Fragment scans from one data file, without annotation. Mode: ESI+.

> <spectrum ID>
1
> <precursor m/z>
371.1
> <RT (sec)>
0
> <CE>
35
m/e  norm. int.
111.0  4
128.9  11
146.9  12
240.3  3
241.0  5
258.5  5
259.1  12
296.9  2
326.0  2
330.0  2
352.6  6
353.2  9
355.0  100
362.4  28
370.8  4
$$$$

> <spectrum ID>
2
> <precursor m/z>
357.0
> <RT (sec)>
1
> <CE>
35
m/e  norm. int.
169.9  45
187.2  26
216.1  15
244.9  12
249.0  13
250.1  81
267.9  13
268.9  33
284.8  21
285.9  29
287.0  92
294.8  11
297.1  14
300.8  14
313.2  18
315.9  22
333.5  21
338.3  69
339.1  100
340.1  32
347.4  17
356.8  52
$$$$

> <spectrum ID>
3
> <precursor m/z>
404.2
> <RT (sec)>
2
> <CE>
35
m/e  norm. int.
201.8  5
217.1  5
234.3  8
293.7  6
314.0  6
330.2  8
332.1  7
344.0  18
347.2  12
348.7  14
360.1  9
362.3  24
363.1  12
380.3  17
382.1  6
385.3  70
386.3  100
387.3  100
391.4  8
395.1  27
396.1  10
403.8  45
$$$$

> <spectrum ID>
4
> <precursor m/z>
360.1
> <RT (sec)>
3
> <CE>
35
m/e  norm. int.
234.0  12
283.5  12
285.1  20
286.0  28
288.0  23
296.0  14
299.1  15
299.8  17
301.2  14
302.0  14
304.0  14
316.3  27
318.3  20
319.1  19
336.7  36
341.1  58
342.2  100
343.4  18
349.0  16
350.4  13
351.0  26
360.0  29
$$$$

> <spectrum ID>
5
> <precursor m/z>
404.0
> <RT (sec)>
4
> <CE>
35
m/e  norm. int.
193.3  21
227.6  6
234.1  8
281.6  6
293.1  6
330.0  8
333.0  7
339.8  6
343.3  13
344.1  11
345.4  7
360.0  11
361.9  7
377.6  8
379.9  6
380.9  8
385.4  100
386.3  32
387.3  33
392.3  6
395.3  41
403.8  28
$$$$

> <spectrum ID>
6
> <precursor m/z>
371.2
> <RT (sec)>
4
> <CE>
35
m/e  norm. int.
128.9  8
146.9  8
177.1  2
184.0  2
240.4  4
241.0  5
259.0  11
283.1  3
293.2  2
296.9  2
300.2  3
308.4  3
311.0  3
327.4  4
328.6  4
329.9  7
347.8  11
353.1  21
354.5  13
355.2  100
362.1  8
362.8  2
$$$$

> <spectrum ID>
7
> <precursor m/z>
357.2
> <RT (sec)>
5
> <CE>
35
m/e  norm. int.
170.0  21
187.2  14
244.9  20
250.1  100
263.1  11
266.9  16
269.0  27
283.3  16
284.9  23
286.7  66
291.3  22
296.9  24
312.2  14
313.0  12
314.1  11
315.5  14
316.1  35
333.8  58
339.0  99
340.2  49
341.3  11
348.3  25
$$$$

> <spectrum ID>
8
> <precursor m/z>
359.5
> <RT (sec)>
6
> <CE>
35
m/e  norm. int.
241.1  17
246.9  12
271.0  17
275.0  11
285.5  10
289.0  17
295.1  10
299.1  12
300.2  14
300.9  15
314.5  22
315.6  15
316.8  11
317.9  45
331.1  12
335.8  35
341.2  100
342.1  20
343.1  12
350.5  26
356.8  12
359.9  11
$$$$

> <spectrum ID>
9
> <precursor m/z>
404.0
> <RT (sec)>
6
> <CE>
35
m/e  norm. int.
193.0  28
234.3  16
259.5  7
288.2  7
314.1  8
316.2  7
330.1  8
342.2  7
345.6  7
359.1  12
360.0  14
361.8  20
362.9  21
379.6  20
380.6  16
385.3  100
386.1  47
387.4  36
389.0  11
395.3  46
401.5  12
403.7  34
$$$$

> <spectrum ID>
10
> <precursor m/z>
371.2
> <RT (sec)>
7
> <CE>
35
m/e  norm. int.
146.9  7
184.1  10
214.2  20
241.0  8
259.0  9
283.5  7
297.0  9
301.1  8
309.2  7
311.3  13
312.7  11
326.9  9
329.3  13
330.1  26
342.9  8
344.8  7
347.8  43
353.0  67
354.3  34
355.1  100
362.4  8
370.8  42
$$$$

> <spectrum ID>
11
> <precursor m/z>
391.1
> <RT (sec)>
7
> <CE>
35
m/e  norm. int.
148.9  67
166.8  20
279.0  28
287.0  8
302.7  10
314.5  9
318.3  14
330.9  21
332.7  13
347.0  10
349.2  8
350.0  43
362.8  8
366.5  9
367.8  35
373.0  100
374.5  19
376.9  11
382.2  13
382.9  9
389.4  10
390.8  68
$$$$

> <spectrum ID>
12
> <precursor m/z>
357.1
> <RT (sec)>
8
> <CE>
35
m/e  norm. int.
170.2  14
187.1  37
193.1  18
250.0  51
268.8  31
285.0  17
286.2  13
286.9  50
293.2  10
297.1  22
313.0  21
315.9  22
329.3  13
331.1  12
333.9  31
336.9  9
338.5  17
339.3  100
340.4  21
341.3  10
346.6  14
347.7  27
$$$$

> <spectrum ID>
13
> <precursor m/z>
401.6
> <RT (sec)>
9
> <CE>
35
m/e  norm. int.
202.1  12
214.2  10
265.1  28
314.8  8
324.9  8
330.1  17
339.2  10
356.2  11
357.0  11
358.2  9
359.2  10
360.0  26
377.2  7
377.9  14
378.8  15
383.3  73
384.2  63
385.2  14
386.0  8
392.7  100
393.7  11
401.9  10
$$$$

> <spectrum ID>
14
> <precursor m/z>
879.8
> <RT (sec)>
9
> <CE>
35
m/e  norm. int.
557.1  4
621.6  34
656.4  5
664.2  5
668.8  3
678.1  89
679.0  6
689.8  3
699.5  4
700.5  3
714.7  3
715.6  4
721.0  100
721.7  30
722.9  4
758.7  5
798.5  8
799.6  4
813.1  5
836.2  3
863.1  9
866.3  11
$$$$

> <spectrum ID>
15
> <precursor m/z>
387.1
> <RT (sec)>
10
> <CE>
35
m/e  norm. int.
170.1  11
187.2  11
245.0  12
255.2  10
281.1  12
309.2  12
314.9  12
315.8  11
323.2  10
327.2  11
331.1  24
341.5  11
342.4  14
343.3  17
345.8  14
363.1  10
363.9  19
368.5  39
369.2  100
370.1  12
378.1  25
387.1  23
$$$$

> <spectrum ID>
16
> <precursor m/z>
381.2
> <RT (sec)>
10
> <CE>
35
m/e  norm. int.
210.2  8
232.9  8
253.1  10
262.8  12
267.2  11
290.9  22
307.0  8
310.2  8
317.3  8
325.0  12
336.9  19
338.1  11
339.0  11
340.0  26
353.0  11
357.8  40
363.0  100
364.1  24
364.7  13
366.6  11
373.3  8
375.2  9
$$$$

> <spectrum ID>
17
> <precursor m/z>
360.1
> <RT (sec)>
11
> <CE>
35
m/e  norm. int.
220.4  10
224.0  8
233.9  16
244.1  13
246.0  10
256.1  11
270.9  9
284.1  11
286.0  16
288.9  11
290.0  13
296.0  10
300.1  20
303.7  14
315.9  22
319.0  17
336.7  40
342.1  100
344.9  8
350.9  20
353.9  10
359.8  18
$$$$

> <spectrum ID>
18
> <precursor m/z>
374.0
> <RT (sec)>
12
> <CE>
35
m/e  norm. int.
170.1  30
186.0  23
186.9  17
188.0  17
200.2  24
252.2  17
298.0  12
300.1  14
313.2  16
314.2  22
329.2  32
330.1  12
331.8  12
332.9  39
350.8  66
355.2  90
356.1  100
357.2  30
359.1  13
364.5  35
365.3  29
374.0  36
$$$$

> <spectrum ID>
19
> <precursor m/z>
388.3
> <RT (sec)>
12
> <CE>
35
m/e  norm. int.
191.5  6
252.0  6
259.5  5
269.6  7
271.1  8
299.5  5
317.2  6
325.2  5
328.1  11
329.2  9
331.9  13
343.0  8
344.0  11
345.1  8
345.9  6
347.1  35
352.3  5
360.7  6
364.3  12
365.0  20
370.0  41
371.3  100
$$$$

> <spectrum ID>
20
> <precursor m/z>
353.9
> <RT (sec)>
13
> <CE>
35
m/e  norm. int.
223.3  12
279.4  16
281.3  13
282.0  21
283.2  33
293.1  18
294.1  13
295.2  44
297.1  14
309.0  16
310.0  32
312.0  27
313.0  24
325.7  14
329.8  47
330.9  34
335.2  100
336.1  69
341.9  14
344.9  35
351.3  14
353.8  50
$$$$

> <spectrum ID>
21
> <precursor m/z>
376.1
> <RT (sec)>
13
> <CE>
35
m/e  norm. int.
134.9  35
173.1  15
209.0  100
285.1  15
286.0  17
302.0  19
303.6  19
311.8  16
314.1  16
331.0  36
332.0  47
334.9  38
349.1  22
351.9  18
352.6  65
357.2  39
358.2  100
359.4  61
361.3  17
366.9  22
370.7  26
375.8  43
$$$$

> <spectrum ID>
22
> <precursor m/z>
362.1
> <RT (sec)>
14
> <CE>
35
m/e  norm. int.
226.2  18
243.3  17
244.0  19
287.6  26
290.2  19
297.8  20
301.4  15
302.2  21
316.6  28
317.7  68
318.9  25
320.0  18
320.9  19
335.3  27
338.9  40
343.3  21
344.0  100
345.2  40
347.1  18
351.4  28
352.9  15
361.8  66
$$$$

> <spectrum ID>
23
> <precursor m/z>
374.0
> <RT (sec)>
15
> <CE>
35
m/e  norm. int.
156.0  33
170.1  46
174.1  17
186.0  20
187.1  24
188.0  27
200.1  27
310.0  19
311.4  17
313.3  28
314.3  23
329.2  20
330.3  28
331.9  21
332.8  29
350.2  24
350.8  51
355.1  100
356.1  100
364.6  34
365.3  24
373.9  40
$$$$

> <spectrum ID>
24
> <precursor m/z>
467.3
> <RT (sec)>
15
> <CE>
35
m/e  norm. int.
176.8  3
207.5  3
220.9  5
229.5  8
243.1  3
251.6  8
273.4  12
295.5  8
316.9  2
317.7  9
406.4  5
407.8  5
443.7  4
449.0  9
450.2  100
458.8  64
459.5  2
467.0  3
$$$$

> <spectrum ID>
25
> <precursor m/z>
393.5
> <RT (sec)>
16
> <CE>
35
m/e  norm. int.
257.1  21
265.1  13
274.9  24
302.9  20
320.2  17
323.2  13
334.6  22
335.8  15
337.0  30
348.9  37
352.0  50
352.9  16
364.6  13
365.9  15
369.7  78
373.1  15
375.1  100
376.2  71
384.2  32
384.9  43
387.3  15
393.8  14
$$$$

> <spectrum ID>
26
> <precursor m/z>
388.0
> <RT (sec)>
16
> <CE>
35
m/e  norm. int.
126.8  22
174.1  12
214.2  20
218.2  13
244.2  12
263.1  29
269.8  21
281.1  49
309.3  26
316.1  13
327.2  17
328.3  25
331.1  57
343.9  25
344.9  18
347.1  28
364.9  31
369.3  69
370.2  100
371.3  33
379.0  25
388.0  39
$$$$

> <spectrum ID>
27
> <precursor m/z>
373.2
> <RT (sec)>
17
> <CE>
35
m/e  norm. int.
156.0  18
157.9  11
170.0  14
188.0  15
200.1  26
260.0  25
293.1  17
297.0  11
309.3  13
313.1  16
314.0  26
317.1  13
319.5  12
329.1  24
331.8  40
344.1  11
349.9  28
355.1  100
356.2  24
357.1  14
363.8  35
372.8  63
$$$$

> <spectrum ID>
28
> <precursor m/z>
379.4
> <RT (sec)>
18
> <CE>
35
m/e  norm. int.
193.2  18
250.2  15
267.2  18
274.9  16
288.8  24
307.0  39
318.8  28
321.2  15
323.1  36
333.8  19
335.0  55
336.2  20
337.9  75
351.0  17
352.0  28
355.5  88
361.2  100
362.2  46
363.6  20
369.6  18
370.5  19
373.6  20
$$$$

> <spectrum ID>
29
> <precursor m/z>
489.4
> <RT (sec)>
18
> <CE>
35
m/e  norm. int.
177.1  3
199.1  2
207.4  4
221.1  5
229.5  7
243.0  4
251.6  13
265.0  2
273.5  17
295.7  14
317.6  7
339.7  5
361.5  2
427.6  4
428.3  6
471.2  14
472.3  100
480.8  27
$$$$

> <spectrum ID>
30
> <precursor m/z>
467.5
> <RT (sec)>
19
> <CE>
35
m/e  norm. int.
251.0  10
273.1  9
295.4  10
317.3  9
339.0  9
381.8  8
383.2  6
395.2  12
399.2  9
402.9  8
407.5  30
422.0  7
422.9  17
424.1  6
425.1  9
425.9  17
443.8  25
449.1  48
450.1  88
458.1  23
458.9  100
467.7  12
$$$$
